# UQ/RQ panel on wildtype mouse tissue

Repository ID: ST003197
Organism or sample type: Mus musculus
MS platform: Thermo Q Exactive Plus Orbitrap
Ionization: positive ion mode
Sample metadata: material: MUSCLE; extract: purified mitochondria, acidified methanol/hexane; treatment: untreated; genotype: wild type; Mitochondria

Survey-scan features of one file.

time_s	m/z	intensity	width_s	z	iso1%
431	916.838	1.7e4	8	-	-
431	704.523	1.6e4	9	-	-
431	601.467	2.0e4	20	-	-
431	951.694	1.7e4	10	-	-
431	926.815	1.5e4	4	-	-
432	751.527	1.8e4	15	-	-
432	648.466	1.2e4	7	-	-
432	639.619	1.2e4	12	-	-
433	914.841	1.8e4	7	-	-
433	894.740	3.9e4	7	-	-
433	927.692	1.2e4	5	-	-
434	862.787	4.4e4	9	1	63
434	666.461	1.4e4	15	-	-
434	703.532	1.3e4	18	-	-
434	631.552	2.8e4	36	1	27
434	938.715	1.7e4	12	-	-
434	864.799	1.7e4	6	-	-
434	700.557	1.5e4	54	-	-
434	705.514	1.5e4	14	-	-
434	933.688	1.4e4	10	-	-
435	907.658	2.1e4	12	-	-
435	717.554	1.6e4	66	-	-
435	767.536	1.6e4	13	-	-
435	738.550	1.4e4	6	-	-
435	926.698	1.2e4	6	-	-
435	854.584	1.2e4	14	-	-
436	748.558	1.8e4	15	-	-
436	649.446	1.6e4	4	-	-
437	836.769	2.2e4	9	-	-
437	835.574	1.5e4	9	-	-
438	864.791	1.7e4	7	-	-
438	648.475	1.2e4	3	-	-
438	841.727	2.5e4	6	-	-
438	857.686	2.1e4	8	-	-
438	748.549	1.6e4	12	-	-
439	666.470	1.6e4	4	-	-
439	837.769	1.6e4	10	-	-
439	811.564	1.4e4	15	-	-
439	879.775	1.4e4	9	-	-
439	693.454	1.3e4	9	-	-
